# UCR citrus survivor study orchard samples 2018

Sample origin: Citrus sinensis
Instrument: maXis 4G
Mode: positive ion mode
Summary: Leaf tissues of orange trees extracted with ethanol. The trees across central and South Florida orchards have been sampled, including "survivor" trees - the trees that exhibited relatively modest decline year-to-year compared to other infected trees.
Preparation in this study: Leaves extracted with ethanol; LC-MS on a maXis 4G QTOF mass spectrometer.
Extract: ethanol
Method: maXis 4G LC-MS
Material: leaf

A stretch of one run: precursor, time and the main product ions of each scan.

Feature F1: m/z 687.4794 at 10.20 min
{"peaks": [[229.0857, 8], [317.2069, 8], [335.1211, 5], [351.2131, 20], [352.2154, 7], [373.2353, 9], [391.2426, 7], [684.4512, 22], [685.4625, 100], [687.4811, 89]]}

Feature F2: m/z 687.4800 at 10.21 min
{"peaks": [[229.0859, 7], [317.2053, 6], [335.2171, 7], [349.1982, 6], [351.2137, 8], [373.2372, 5], [391.2481, 10], [684.4528, 12], [685.4650, 100], [687.4792, 75]]}

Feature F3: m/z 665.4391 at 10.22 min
{"peaks": [[97.0642, 13], [259.1003, 13], [313.1410, 16], [336.1241, 15], [345.2394, 51], [500.1843, 17], [662.3253, 32], [663.3253, 24], [663.4847, 29], [665.4438, 100]]}

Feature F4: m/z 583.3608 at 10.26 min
{"peaks": [[217.1205, 100], [229.0854, 11], [251.0654, 15], [301.1408, 62], [302.1413, 14], [327.1658, 9], [369.2384, 10], [389.2316, 8], [495.2735, 12], [581.4186, 9]]}

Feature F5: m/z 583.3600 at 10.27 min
{"peaks": [[217.1212, 100], [218.1263, 16], [229.0884, 17], [301.1413, 92], [302.1429, 16], [327.1608, 15], [371.2172, 11], [372.2253, 15], [495.2686, 19], [496.2687, 13]]}

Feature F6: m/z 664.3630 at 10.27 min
{"peaks": [[203.0333, 14], [245.0808, 21], [257.0798, 29], [259.0948, 14], [271.0978, 13], [313.1451, 100], [314.1478, 26], [381.2056, 27], [646.3512, 13], [661.4462, 15]]}

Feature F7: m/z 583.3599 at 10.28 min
{"peaks": [[217.1192, 96], [218.1211, 24], [229.0893, 8], [301.1411, 100], [302.1469, 16], [327.1599, 8], [495.2724, 23], [509.3235, 12], [565.3517, 8], [583.3654, 14]]}

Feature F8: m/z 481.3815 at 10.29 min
{"peaks": [[123.1165, 1], [229.0891, 2], [251.0693, 15], [252.0731, 3], [253.1017, 2], [269.0756, 2], [443.2757, 1], [479.2120, 2], [479.3520, 9], [481.3821, 100]]}

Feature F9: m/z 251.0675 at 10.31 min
{"peaks": [[83.0838, 15], [97.1027, 10], [123.0379, 10], [166.0890, 10], [196.0673, 9], [205.9203, 11], [210.1121, 11], [215.1295, 10], [235.1427, 12], [251.0673, 100]]}

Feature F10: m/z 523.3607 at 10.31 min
{"peaks": [[175.0416, 8], [181.0888, 9], [211.0993, 10], [252.1738, 11], [253.1800, 9], [461.3442, 7], [505.3912, 8], [521.2920, 8], [521.3501, 11], [523.3590, 100]]}

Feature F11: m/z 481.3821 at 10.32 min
{"peaks": [[109.0240, 2], [203.1003, 2], [233.0755, 2], [251.0669, 10], [261.1820, 2], [270.0844, 2], [463.3543, 2], [479.2610, 2], [479.3471, 7], [481.3804, 100]]}

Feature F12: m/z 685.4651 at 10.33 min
{"peaks": [[229.0883, 5], [265.0827, 5], [313.1414, 7], [317.2100, 14], [373.2339, 8], [391.2415, 5], [403.2009, 5], [597.3730, 7], [683.4572, 11], [685.4648, 100]]}

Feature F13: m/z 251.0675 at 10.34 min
{"peaks": [[84.9620, 12], [97.1022, 13], [113.0971, 17], [190.0639, 11], [196.1102, 26], [197.1379, 16], [220.1103, 22], [223.1979, 12], [234.1274, 24], [251.0682, 100]]}

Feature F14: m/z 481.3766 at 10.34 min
{"peaks": [[140.0703, 11], [168.0657, 11], [169.0663, 7], [251.0671, 100], [252.0709, 21], [269.0811, 21], [341.3117, 8], [463.3583, 6], [479.2954, 7], [479.3516, 27]]}

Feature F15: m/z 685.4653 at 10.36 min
{"peaks": [[133.0838, 10], [281.0811, 6], [317.2120, 9], [373.2318, 6], [391.2382, 6], [597.3663, 9], [682.4413, 7], [683.4534, 16], [683.5264, 10], [685.4651, 100]]}

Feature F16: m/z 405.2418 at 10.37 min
{"peaks": [[182.0712, 2], [197.0596, 3], [211.0741, 6], [227.0677, 9], [241.0847, 3], [243.1001, 52], [244.1030, 8], [335.1241, 6], [403.1908, 6], [405.2411, 100]]}

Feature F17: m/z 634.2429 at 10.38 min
{"peaks": [[252.0644, 20], [255.0588, 11], [292.0941, 11], [322.1044, 28], [550.1505, 56], [551.1516, 29], [565.1721, 83], [566.1768, 52], [577.3890, 14], [634.2438, 100]]}

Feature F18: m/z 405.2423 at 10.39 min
{"peaks": [[211.0734, 4], [227.0689, 6], [228.0747, 3], [243.1009, 40], [244.1062, 7], [334.1183, 3], [335.1301, 3], [373.2146, 3], [403.1891, 3], [405.2425, 100]]}

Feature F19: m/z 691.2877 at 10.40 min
{"peaks": [[291.0601, 5], [334.1193, 11], [335.1234, 46], [336.1308, 18], [337.1127, 4], [351.1174, 7], [353.1350, 8], [379.1501, 8], [689.4961, 20], [691.2863, 100]]}

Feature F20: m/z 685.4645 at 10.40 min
{"peaks": [[217.1155, 8], [257.0797, 8], [311.1250, 8], [335.1241, 27], [427.2218, 9], [555.1915, 9], [682.4325, 11], [683.4547, 17], [683.5098, 8], [685.4644, 100]]}

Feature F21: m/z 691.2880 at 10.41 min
{"peaks": [[291.0612, 4], [334.1158, 5], [335.1244, 42], [336.1264, 7], [337.1289, 2], [351.1191, 5], [353.1381, 4], [379.1514, 6], [689.4957, 4], [691.2880, 100]]}

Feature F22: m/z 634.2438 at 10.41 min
{"peaks": [[252.0660, 23], [292.0953, 30], [306.1139, 25], [322.1104, 24], [522.1484, 18], [550.1481, 63], [565.1730, 100], [566.1779, 59], [567.1838, 21], [634.2453, 85]]}

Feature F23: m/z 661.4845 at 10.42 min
{"peaks": [[219.1747, 3], [313.1474, 4], [315.1931, 15], [335.1302, 5], [371.2195, 15], [381.2027, 4], [545.3833, 3], [561.3876, 4], [659.4300, 6], [661.4861, 100]]}

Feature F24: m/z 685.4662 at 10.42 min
{"peaks": [[243.0618, 9], [257.0798, 11], [313.1431, 12], [335.1255, 53], [349.1990, 10], [555.1977, 9], [669.3118, 13], [670.3089, 9], [683.4456, 16], [685.4679, 100]]}

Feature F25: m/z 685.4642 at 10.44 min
{"peaks": [[120.0447, 9], [257.0801, 10], [317.2130, 16], [325.2152, 14], [335.1248, 30], [349.1924, 10], [427.2859, 8], [669.3077, 9], [683.4509, 26], [685.4625, 100]]}

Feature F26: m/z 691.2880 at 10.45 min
{"peaks": [[120.0424, 7], [335.1240, 41], [336.1270, 8], [337.0977, 4], [351.2197, 5], [353.1346, 7], [379.1532, 5], [688.4736, 9], [689.4991, 16], [691.2862, 100]]}

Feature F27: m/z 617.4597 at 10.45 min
{"peaks": [[133.0952, 4], [161.1306, 5], [259.0939, 8], [272.0526, 4], [513.2375, 5], [614.4158, 7], [614.4547, 4], [615.3881, 7], [615.4624, 5], [617.4582, 100]]}

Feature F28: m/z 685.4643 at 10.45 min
{"peaks": [[95.0858, 11], [229.0813, 9], [325.2163, 17], [335.1218, 11], [349.1940, 22], [403.2018, 8], [427.2806, 14], [671.4066, 8], [683.4512, 38], [685.4655, 100]]}

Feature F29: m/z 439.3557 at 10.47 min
{"peaks": [[175.1500, 36], [189.1619, 86], [191.1780, 100], [197.1143, 42], [202.1674, 30], [203.1778, 41], [229.0819, 65], [249.1835, 32], [257.0385, 30], [439.3619, 52]]}

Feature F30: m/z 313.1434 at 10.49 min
{"peaks": [[123.0405, 14], [181.0825, 14], [203.0372, 18], [215.0737, 17], [257.0797, 55], [258.0815, 15], [271.1025, 18], [311.1475, 25], [311.3120, 14], [313.1450, 100]]}

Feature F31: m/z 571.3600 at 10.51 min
{"peaks": [[121.0254, 36], [166.0486, 65], [217.1194, 100], [243.1716, 55], [289.1737, 25], [331.1794, 23], [345.2394, 82], [360.2284, 33], [396.2541, 100], [569.3936, 31]]}

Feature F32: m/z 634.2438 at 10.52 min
{"peaks": [[278.0809, 17], [292.0952, 57], [307.1183, 40], [323.1123, 21], [403.1873, 17], [550.1481, 100], [551.1552, 24], [565.1719, 94], [566.1754, 89], [634.2420, 85]]}

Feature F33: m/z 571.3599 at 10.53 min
{"peaks": [[121.0285, 29], [150.0534, 22], [161.1279, 24], [166.0494, 58], [217.1181, 100], [289.1761, 58], [345.2401, 47], [360.2287, 25], [361.2367, 24], [396.2549, 83]]}

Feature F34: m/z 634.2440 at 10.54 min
{"peaks": [[278.0768, 15], [292.0978, 39], [297.1091, 16], [322.1073, 19], [323.1144, 16], [550.1497, 46], [551.1508, 21], [565.1747, 100], [566.1776, 57], [634.2442, 100]]}

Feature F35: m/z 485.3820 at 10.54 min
{"peaks": [[189.0561, 3], [194.0833, 2], [229.0865, 7], [259.0991, 15], [467.3948, 2], [482.3781, 3], [483.2520, 4], [483.3404, 3], [483.4091, 5], [485.3820, 100]]}

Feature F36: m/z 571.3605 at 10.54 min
{"peaks": [[121.0284, 11], [166.0479, 18], [217.1195, 100], [218.1230, 14], [289.1774, 24], [345.2352, 23], [360.2303, 17], [361.2320, 15], [396.2551, 16], [571.3647, 12]]}

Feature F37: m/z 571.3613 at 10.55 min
{"peaks": [[217.1194, 100], [218.1238, 10], [234.1573, 7], [289.1765, 20], [331.1865, 20], [335.1277, 7], [345.2409, 27], [360.2274, 26], [361.2339, 24], [571.3638, 14]]}

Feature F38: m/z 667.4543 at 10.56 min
{"peaks": [[245.0812, 10], [313.1419, 41], [314.1457, 11], [315.1931, 14], [317.2058, 9], [345.2452, 8], [373.2343, 10], [665.4437, 9], [665.4885, 10], [667.4555, 100]]}

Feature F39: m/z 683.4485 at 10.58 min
{"peaks": [[217.1213, 12], [259.0630, 12], [313.1443, 26], [317.2044, 19], [347.1803, 16], [349.1929, 18], [405.2246, 15], [681.4305, 32], [681.4800, 21], [683.4552, 100]]}

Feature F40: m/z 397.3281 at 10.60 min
{"peaks": [[115.0372, 4], [121.0250, 3], [131.0846, 3], [177.1136, 4], [183.1172, 3], [207.0977, 3], [224.1034, 3], [354.3067, 3], [395.3573, 5], [397.3277, 100]]}

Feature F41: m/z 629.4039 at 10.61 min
{"peaks": [[217.1194, 25], [275.1979, 8], [333.2401, 9], [347.1805, 100], [348.1847, 23], [397.2441, 8], [405.2963, 22], [418.2711, 8], [612.3950, 7], [629.4086, 9]]}

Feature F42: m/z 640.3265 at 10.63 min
{"peaks": [[121.0266, 12], [150.0541, 14], [166.0493, 95], [167.0534, 11], [203.0703, 40], [204.0714, 10], [328.1884, 13], [396.2545, 100], [397.2570, 28], [640.3256, 62]]}

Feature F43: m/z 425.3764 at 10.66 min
{"peaks": [[95.0854, 37], [109.1002, 47], [121.1002, 36], [123.1145, 22], [149.1315, 30], [205.1947, 27], [231.1737, 22], [271.2057, 24], [423.3613, 42], [425.3795, 100]]}

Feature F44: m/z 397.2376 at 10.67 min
{"peaks": [[97.0646, 10], [122.0622, 11], [166.0466, 15], [169.0502, 10], [185.1368, 11], [251.1828, 10], [267.0913, 11], [375.2229, 10], [395.2172, 11], [397.2397, 100]]}

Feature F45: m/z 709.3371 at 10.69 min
{"peaks": [[257.0414, 39], [257.0799, 23], [313.1061, 48], [313.1407, 64], [381.2062, 33], [623.2672, 41], [641.2726, 100], [642.2762, 46], [707.5110, 29], [709.3376, 78]]}

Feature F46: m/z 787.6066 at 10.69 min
{"peaks": [[250.1602, 17], [325.1039, 16], [335.1288, 22], [353.1003, 17], [403.1852, 26], [405.2951, 100], [406.3018, 75], [463.3449, 19], [657.4651, 19], [784.4797, 27]]}

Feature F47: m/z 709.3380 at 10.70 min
{"peaks": [[257.0424, 56], [311.1271, 26], [313.1081, 54], [313.1414, 37], [325.1426, 36], [624.2697, 26], [641.2776, 100], [642.2811, 65], [707.5075, 42], [709.3376, 84]]}

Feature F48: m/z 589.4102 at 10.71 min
{"peaks": [[121.0273, 14], [177.0549, 100], [178.0549, 10], [229.0843, 7], [381.2008, 16], [382.2017, 7], [587.3031, 13], [587.3921, 10], [587.4567, 10], [589.4124, 55]]}

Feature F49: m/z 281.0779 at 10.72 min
{"peaks": [[81.0686, 12], [85.1028, 12], [125.0986, 13], [155.0294, 12], [163.1479, 12], [165.1614, 15], [170.1552, 12], [199.1479, 14], [223.0918, 12], [281.0789, 100]]}

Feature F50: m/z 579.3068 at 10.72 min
{"peaks": [[147.0408, 7], [165.0520, 6], [203.0722, 5], [265.0859, 30], [349.1418, 52], [350.1400, 9], [367.1517, 7], [453.3623, 6], [559.3976, 7], [579.3073, 100]]}

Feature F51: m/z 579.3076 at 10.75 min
{"peaks": [[121.0256, 11], [224.0672, 11], [251.0681, 12], [265.0885, 19], [281.0771, 8], [349.1428, 77], [350.1420, 17], [559.3875, 10], [577.4190, 16], [579.3051, 100]]}

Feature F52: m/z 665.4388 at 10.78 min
{"peaks": [[313.1544, 9], [315.1949, 9], [345.2420, 24], [353.2244, 9], [371.2170, 11], [373.2342, 9], [662.4595, 13], [663.4357, 15], [663.4778, 30], [665.4389, 100]]}

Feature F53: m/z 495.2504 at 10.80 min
{"peaks": [[183.0480, 2], [203.0726, 6], [251.0611, 3], [266.0864, 2], [267.0950, 2], [335.1235, 36], [336.1304, 11], [493.2398, 4], [493.3465, 15], [495.2512, 100]]}

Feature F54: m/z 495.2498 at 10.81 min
{"peaks": [[173.1373, 1], [203.0674, 1], [265.0846, 2], [267.0910, 1], [335.1240, 25], [336.1287, 7], [337.1370, 2], [493.2430, 2], [493.3495, 9], [495.2503, 100]]}

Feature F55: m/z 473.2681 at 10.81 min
{"peaks": [[203.0334, 6], [215.0320, 6], [257.0806, 11], [259.0961, 15], [271.0968, 12], [313.1430, 100], [314.1453, 15], [417.2045, 17], [418.2103, 7], [473.2686, 38]]}

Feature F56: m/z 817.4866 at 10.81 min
{"peaks": [[229.0857, 100], [230.0873, 20], [250.1602, 10], [252.1737, 16], [335.1271, 9], [451.3192, 14], [452.3280, 7], [469.3252, 11], [495.2471, 23], [815.5248, 26]]}

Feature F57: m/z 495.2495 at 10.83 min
{"peaks": [[237.1072, 1], [259.0927, 1], [265.0845, 2], [267.0969, 3], [335.1269, 24], [336.1284, 6], [493.2316, 1], [493.2841, 2], [493.3481, 22], [495.2499, 100]]}

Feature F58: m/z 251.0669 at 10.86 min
{"peaks": [[101.0939, 6], [181.0878, 7], [182.1196, 8], [184.8864, 11], [197.1099, 17], [212.0668, 6], [218.1088, 9], [234.1230, 13], [241.9346, 9], [251.0689, 100]]}

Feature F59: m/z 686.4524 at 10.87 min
{"peaks": [[155.0827, 6], [313.1440, 6], [337.1554, 4], [349.1909, 4], [373.2260, 5], [427.3618, 6], [597.3734, 11], [683.4457, 7], [684.4603, 10], [686.4546, 100]]}

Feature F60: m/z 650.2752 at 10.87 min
{"peaks": [[226.0851, 60], [254.0789, 70], [255.0919, 45], [270.0717, 23], [566.1807, 39], [567.1813, 22], [581.2061, 100], [582.2068, 46], [583.2185, 25], [650.2772, 93]]}
